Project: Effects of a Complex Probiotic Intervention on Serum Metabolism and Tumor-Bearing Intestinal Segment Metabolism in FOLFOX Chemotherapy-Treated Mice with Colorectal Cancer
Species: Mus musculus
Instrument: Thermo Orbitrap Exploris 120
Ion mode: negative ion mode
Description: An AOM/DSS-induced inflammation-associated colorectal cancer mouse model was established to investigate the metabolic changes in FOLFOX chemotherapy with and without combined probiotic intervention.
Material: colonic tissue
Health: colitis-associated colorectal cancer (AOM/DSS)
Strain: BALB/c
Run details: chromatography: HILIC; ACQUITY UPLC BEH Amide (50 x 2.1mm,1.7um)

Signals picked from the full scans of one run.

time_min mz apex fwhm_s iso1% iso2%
1.82 75.008 3.5e5 43 - -
1.82 652.310 3.3e5 6 - -
1.82 367.098 3.0e5 46 - -
1.82 148.040 2.9e5 33 - -
1.82 536.207 2.8e5 4 - -
1.82 458.264 2.4e5 5 - -
1.82 494.240 2.2e5 5 - -
1.82 510.213 1.9e5 4 - -
1.82 87.020 1.7e5 4 - -
1.82 272.070 1.3e5 5 - -
1.83 628.307 1.5e6 5 36 -
1.83 612.314 1.4e6 3 32 -
1.83 321.050 1.4e6 5 - -
1.83 699.381 1.3e6 5 - -
1.83 616.345 1.0e6 4 39 -
1.83 838.557 7.9e5 3 48 -
1.83 985.659 7.9e5 4 54 -
1.83 537.233 6.6e5 5 - -
1.83 602.329 5.0e5 3 - -
1.83 832.509 4.2e5 5 - -
1.83 895.553 3.8e5 3 48 -
1.83 627.323 3.5e5 4 - -
1.83 562.385 3.2e5 5 - -
1.83 72.993 3.1e5 24 - -
1.83 983.642 3.0e5 7 59 -
1.83 630.361 2.8e5 3 - -
1.83 241.046 2.4e5 29 - -
1.83 158.061 2.2e5 29 - -
1.83 277.050 1.7e5 6 - -
1.83 294.030 1.6e5 3 - -
1.83 179.037 1.3e5 31 - -
1.85 861.545 1.4e6 4 55 25
1.85 610.296 1.2e6 3 39 -
1.85 224.067 1.1e6 7 - -
1.85 177.990 1.1e6 16 - -
1.85 608.391 1.0e6 5 29 -
1.85 626.268 8.6e5 3 - -
1.85 275.008 6.4e5 5 - -
1.85 957.627 5.8e5 5 47 -
1.85 806.494 5.8e5 3 - -
1.85 808.507 5.1e5 5 47 -
1.85 510.318 3.6e5 4 - -
1.85 777.573 3.5e5 5 48 -
1.85 308.000 3.5e5 39 - -
1.85 611.366 3.0e5 4 - -
1.85 297.097 2.9e5 3 - -
1.85 350.057 2.8e5 19 - -
1.85 180.077 2.7e5 8 - -
1.85 578.294 2.1e5 3 - -
1.85 287.062 1.8e5 19 - -
1.85 362.049 1.8e5 4 - -
1.85 346.044 1.7e5 8 - -
1.85 286.049 1.5e5 19 - -
1.86 250.950 1.3e6 6 - -
1.86 341.014 1.2e6 3 - -
1.86 476.276 9.9e5 5 22 -
1.86 414.125 7.6e5 5 - -
1.86 233.029 7.3e5 33 - -
1.86 574.298 6.5e5 3 - -
1.86 586.299 6.4e5 3 - -
1.86 606.375 5.1e5 5 59 -
1.86 624.386 4.7e5 4 - -
1.86 250.057 4.1e5 3 - -
1.86 236.041 3.9e5 4 - -
1.86 680.352 3.1e5 4 - -
1.86 782.495 2.9e5 5 - -
1.86 119.034 2.9e5 7 - -
1.86 261.090 2.7e5 3 - -
1.86 152.995 2.4e5 10 - -
1.86 309.014 1.8e5 3 - -
1.86 251.950 1.8e5 3 - -
1.86 260.033 1.4e5 4 - -
1.87 788.541 1.3e6 3 - -
1.87 786.526 1.0e6 3 - -
1.87 583.336 9.9e5 4 - -
1.87 534.355 9.5e5 4 32 -
1.87 664.378 4.5e5 4 - -
1.87 621.386 4.4e5 5 - -
1.87 779.588 3.8e5 3 - -
1.87 74.932 3.8e5 3 - -
1.87 831.499 3.7e5 4 - -
1.87 686.388 3.2e5 3 - -
1.87 532.339 3.0e5 4 - -
1.87 628.399 2.7e5 4 - -
1.87 158.082 2.4e5 3 - -
1.87 254.220 2.2e5 44 - -
1.87 626.396 2.2e5 4 - -
1.87 118.014 1.6e5 43 - -
1.87 670.356 1.6e5 5 - -
1.87 215.018 1.6e5 4 - -
1.87 241.216 1.5e5 45 - -
1.88 704.361 1.3e6 4 38 -
1.88 441.087 1.1e6 3 - -
1.88 568.360 1.0e6 5 - -
1.88 432.222 8.5e5 5 23 -
1.88 508.339 6.9e5 3 31 -
1.88 807.499 6.6e5 4 - -
1.88 457.061 5.8e5 3 - -
1.88 556.320 5.3e5 9 - -
1.88 560.284 4.0e5 3 - -
1.88 658.356 3.6e5 5 - -
1.88 282.091 2.4e5 3 - -
1.88 115.998 1.9e5 3 - -
1.88 114.936 1.4e5 16 - -
1.89 788.419 1.4e6 3 41 -
1.89 352.123 1.2e6 7 17 -
1.89 853.432 1.1e6 4 40 -
1.89 1058.513 9.7e5 3 - -
1.89 687.185 8.3e5 3 - -
1.89 349.075 7.6e5 3 - -
1.89 263.039 6.8e5 6 - -
1.89 241.057 4.7e5 3 - -
1.89 914.436 3.9e5 4 - -
1.89 774.401 3.1e5 3 - -
1.89 366.104 3.0e5 6 - -
1.89 171.040 3.0e5 27 - -
1.89 593.355 2.1e5 5 - -
1.89 596.357 1.7e5 4 - -
1.89 371.114 1.5e5 5 - -
1.89 875.417 1.4e5 3 - -
1.90 557.134 1.1e6 5 28 -
1.90 235.108 8.7e5 4 - -
1.90 280.066 6.5e5 7 - -
1.90 598.369 5.5e5 3 29 -
1.90 247.012 5.0e5 11 - -
1.90 825.214 4.5e5 3 - -
1.90 305.046 4.2e5 6 - -
1.90 282.082 3.9e5 7 - -
1.90 841.189 3.9e5 3 - -
1.90 494.323 3.8e5 4 - -
1.90 730.376 3.3e5 5 - -
1.90 786.403 2.4e5 3 - -
1.90 530.171 2.3e5 3 - -
1.90 647.162 2.2e5 3 - -
1.90 636.347 2.0e5 3 - -
1.90 212.082 1.7e5 10 - -
1.90 297.242 1.6e5 90 - -
1.91 825.399 1.5e6 4 42 16
1.91 571.129 1.2e6 5 29 -
1.91 281.050 9.8e5 7 - -
1.91 573.105 9.3e5 5 - -
1.91 504.307 8.1e5 4 30 -
1.91 1071.313 4.4e5 3 - -
1.91 608.354 4.2e5 3 - -
1.91 307.033 3.6e5 4 - -
1.91 300.191 3.5e5 3 - -
1.91 83.155 3.1e5 3 - -
1.91 363.187 3.0e5 3 - -
1.91 360.113 2.8e5 4 - -
1.91 492.307 2.8e5 3 - -
1.91 352.088 2.1e5 7 - -
1.91 972.440 2.1e5 3 - -
1.91 498.350 1.8e5 3 - -
1.92 852.434 1.5e6 3 - -
1.92 179.055 1.4e6 5 - -
1.92 975.638 1.2e6 3 59 -
1.92 217.011 1.2e6 6 - -
1.92 630.325 1.2e6 4 30 -
1.92 587.364 8.7e5 3 - -
1.92 1014.451 7.5e5 3 55 -
1.92 530.300 7.3e5 5 32 34
1.92 672.333 6.8e5 3 43 -
1.92 961.623 5.3e5 3 - -
1.92 973.623 5.3e5 3 - -
1.92 291.056 4.8e5 4 - -
1.92 743.407 4.1e5 3 - -
1.92 798.379 4.1e5 4 57 42
1.92 221.011 4.0e5 5 - -
1.92 277.023 3.7e5 9 - -
1.92 874.417 3.6e5 3 - -
1.92 84.712 3.0e5 3 - -
1.92 670.319 2.9e5 5 - -
1.92 1042.521 2.9e5 3 77 -
1.92 1093.481 2.9e5 3 109 -
1.92 1080.690 2.8e5 2 - -
1.92 290.060 2.5e5 12 - -
1.92 239.076 2.5e5 17 - -
1.92 770.369 2.4e5 3 - -
1.92 293.149 2.3e5 3 - -
1.92 469.104 2.2e5 5 - -
1.92 1052.466 1.5e5 3 - -
1.94 774.440 1.5e6 3 38 21
1.94 552.328 1.2e6 3 27 -
1.94 582.339 7.5e5 3 - -
1.94 453.164 6.5e5 3 - -
1.94 390.169 5.7e5 3 - -
1.94 189.055 5.4e5 6 - -
1.94 592.321 4.7e5 3 - -
1.94 261.045 3.9e5 8 - -
1.94 115.021 3.6e5 5 - -
1.94 696.368 3.5e5 4 - -
1.94 760.388 2.8e5 3 - -
1.94 837.435 2.7e5 3 - -
1.94 204.047 2.4e5 5 - -
1.94 494.360 2.3e5 3 - -
1.94 864.472 2.3e5 3 - -
1.94 565.286 2.3e5 5 - -
1.94 323.072 1.7e5 13 - -
1.95 466.292 1.4e6 4 - -
1.95 395.059 1.1e6 7 17 -
1.95 569.356 6.9e5 5 - -
1.95 336.122 4.9e5 3 - -
1.95 543.303 4.5e5 4 40 -
1.95 492.344 4.3e5 4 - -
1.95 734.372 2.9e5 3 - -
1.95 608.295 2.7e5 3 - -
1.95 590.305 2.5e5 3 - -
1.95 541.287 2.5e5 4 - -
1.96 171.027 1.3e6 10 - -
1.96 564.364 5.4e5 3 31 -
1.96 293.113 5.1e5 3 - -
1.96 261.054 5.0e5 7 - -
1.96 187.001 4.8e5 11 - -
1.96 89.047 3.9e5 5 - -
1.96 988.436 3.4e5 3 56 -
1.96 353.054 3.1e5 11 - -
1.96 744.357 2.9e5 3 - -
1.96 838.455 2.9e5 3 - -
1.96 438.124 2.7e5 3 - -
1.96 594.376 2.7e5 3 - -
1.96 188.056 2.1e5 13 - -
1.96 289.036 1.6e5 7 - -
1.97 748.425 1.4e6 3 40 -
1.97 526.313 6.5e5 3 - -
1.97 604.310 6.5e5 3 27 -
1.97 811.420 5.9e5 3 42 -
1.97 241.092 4.6e5 4 - -
1.97 734.408 4.6e5 3 35 -
1.97 564.290 3.4e5 3 - -
1.97 644.303 3.3e5 2 - -
1.97 580.264 2.9e5 3 - -
1.97 145.050 2.6e5 4 - -
1.97 742.338 2.5e5 3 - -
1.97 632.375 1.8e5 4 - -
1.97 232.975 1.6e5 3 - -
1.97 294.178 1.5e5 9 - -
1.97 164.056 1.4e5 9 - -
1.98 732.393 1.3e6 4 45 -
1.98 537.254 5.5e5 3 - -
1.98 527.309 5.1e5 3 - -
1.98 515.271 5.0e5 3 - -
1.98 516.321 4.9e5 3 - -
1.98 917.596 4.7e5 3 - -
1.98 553.228 3.9e5 3 - -
1.98 616.346 2.7e5 4 - -
1.98 417.118 2.6e5 2 - -
1.98 275.057 2.5e5 13 - -
1.98 576.326 2.5e5 3 - -
1.98 210.037 2.4e5 10 - -
1.98 534.279 2.2e5 3 - -
1.98 211.082 1.7e5 3 - -
1.98 550.253 1.7e5 3 - -
1.98 254.032 1.4e5 22 - -
1.98 287.062 1.4e5 7 - -
1.98 215.048 1.4e5 9 - -
1.98 158.061 1.4e5 7 - -
1.98 191.054 1.3e5 5 - -
1.99 526.349 9.2e5 3 34 -
1.99 330.202 7.7e5 5 - -
1.99 392.032 6.5e5 8 - -
1.99 541.326 4.1e5 3 - -
1.99 549.290 4.1e5 3 - -
1.99 393.197 3.7e5 3 - -
1.99 529.324 3.1e5 3 - -
1.99 565.264 2.9e5 3 - -
1.99 556.359 2.5e5 3 - -
1.99 718.342 2.5e5 3 - -
1.99 346.044 2.0e5 5 - -
1.99 546.316 1.9e5 3 - -
1.99 98.021 1.8e5 9 - -
1.99 189.975 1.8e5 10 - -
1.99 199.072 1.3e5 7 - -
1.99 474.074 1.2e5 8 - -
2.00 706.377 1.2e6 3 32 -
2.00 542.342 3.5e5 7 - -
2.00 380.141 3.0e5 3 - -
2.00 231.035 2.7e5 11 - -
2.00 303.093 2.6e5 7 - -
2.00 485.090 2.6e5 11 - -
2.00 395.033 2.3e5 13 - -
2.00 551.085 1.7e5 3 - -
2.00 289.054 1.7e5 9 - -
2.00 350.078 1.3e5 8 - -
2.01 523.275 8.1e5 3 24 -
2.01 501.293 6.7e5 3 - -
2.01 539.248 6.1e5 3 - -
2.01 283.081 5.4e5 3 - -
2.01 240.098 3.9e5 9 - -
2.01 520.300 3.2e5 3 - -
2.01 174.001 2.9e5 11 - -
2.01 550.313 2.1e5 3 - -
2.02 156.990 1.5e6 8 - -
2.02 111.020 1.1e6 4 - -
2.02 109.040 5.3e5 9 - -
2.02 515.308 4.6e5 3 - -
2.02 136.891 2.2e5 13 - -
2.02 196.047 2.0e5 3 - -
2.02 497.310 1.8e5 4 - -
2.02 418.109 1.8e5 3 - -
2.03 201.025 1.4e6 7 12 15
2.03 217.002 1.3e6 7 6 -
2.03 103.039 1.3e6 3 - -
2.03 352.050 1.1e6 11 - -
2.03 368.023 7.5e5 10 12 -
2.03 365.049 5.5e5 9 - -
2.03 424.282 5.3e5 3 - -
2.03 239.987 2.5e5 3 - -
2.03 325.031 2.2e5 10 - -
2.03 341.005 1.8e5 7 - -
2.03 180.027 1.4e5 5 - -
2.03 447.052 1.4e5 5 - -
2.03 235.973 1.3e5 6 - -
2.03 237.007 1.3e5 35 - -
2.03 213.016 1.2e5 12 - -
2.05 188.035 1.9e5 6 - -
2.05 221.066 1.7e5 10 - -
2.05 450.027 1.6e5 7 - -
2.05 227.999 1.5e5 13 - -
2.05 184.061 1.3e5 5 - -
2.05 131.071 1.3e5 4 - -
2.05 112.040 1.3e5 9 - -
2.06 151.061 1.2e6 5 6 -
2.06 246.991 9.5e5 3 - -
2.06 410.266 4.6e5 3 - -
2.06 200.061 3.9e5 3 - -
2.06 453.001 2.1e5 8 - -
2.06 257.042 1.4e5 7 - -
2.06 98.021 1.4e5 10 - -
2.07 284.061 6.6e5 9 - -
2.07 287.056 5.8e5 3 - -
2.08 249.078 5.4e5 5 - -
2.08 286.176 4.7e5 3 - -
2.08 349.171 1.8e5 2 - -
2.08 269.053 1.8e5 4 - -
2.08 233.077 1.6e5 4 - -
2.08 210.949 1.6e5 16 - -
2.08 248.082 1.3e5 9 - -
2.08 437.028 1.3e5 12 - -
2.09 279.134 3.3e5 7 - -
2.09 211.946 2.0e5 11 - -
2.09 470.274 1.6e5 7 29 -
2.09 197.066 1.4e5 4 - -
2.09 492.256 1.3e5 7 - -
2.10 305.055 3.0e5 3 - -
2.10 335.059 1.9e5 6 - -
2.10 368.050 1.9e5 3 - -
2.10 172.994 1.6e5 8 - -
2.10 132.012 1.5e5 5 - -
2.10 235.039 1.4e5 3 - -
2.10 213.066 1.3e5 5 - -
2.11 265.118 7.9e5 3 12 -
2.11 291.044 3.6e5 4 - -
2.11 247.043 1.9e5 5 - -
2.11 354.039 1.6e5 5 - -
2.11 556.324 1.4e5 3 - -
2.11 204.012 1.3e5 4 - -
2.12 209.948 1.2e6 17 - -
2.12 496.303 4.6e5 3 - -
2.12 339.013 2.9e5 3 - -
2.12 183.001 1.3e5 10 - -
2.14 119.947 3.5e5 23 - -
2.14 191.082 2.5e5 4 - -
2.14 225.926 2.3e5 19 - -
2.14 129.975 1.3e5 7 - -
2.15 188.971 2.2e5 8 - -
2.16 201.124 1.2e6 3 9 -
2.16 231.134 6.9e5 3 - -
2.16 343.129 2.2e5 3 - -
2.16 214.007 1.5e5 4 - -
2.16 286.101 1.4e5 3 - -
2.16 316.112 1.3e5 3 - -
2.16 406.124 1.3e5 3 - -
2.17 129.030 1.1e6 4 - -
2.17 86.024 5.7e5 4 - -
2.17 285.170 5.0e5 4 - -
2.17 336.061 4.7e5 5 - -
2.17 273.065 4.7e5 6 - -
2.17 202.987 4.3e5 10 - -
2.17 306.070 4.3e5 4 - -
2.17 187.009 4.0e5 9 - -
2.17 336.080 2.9e5 4 - -
2.17 235.108 2.2e5 4 - -
2.17 348.165 2.0e5 3 - -
2.17 468.272 1.2e5 3 - -
2.18 306.057 4.6e5 4 - -
2.18 288.083 3.4e5 4 - -
2.18 328.039 2.6e5 4 - -
2.18 322.044 2.3e5 4 - -
2.18 305.055 2.2e5 4 - -
2.19 160.040 1.2e6 3 - -
2.19 127.001 7.7e5 18 - -
2.19 204.030 6.3e5 3 - -
2.19 302.098 3.4e5 4 - -
2.19 305.073 3.0e5 4 - -
2.19 142.975 2.4e5 17 - -
2.19 393.161 2.3e5 5 - -
2.19 330.166 1.8e5 6 - -
2.19 278.054 1.2e5 4 - -
2.20 162.939 7.0e5 27 - -
2.20 157.025 3.9e5 12 - -
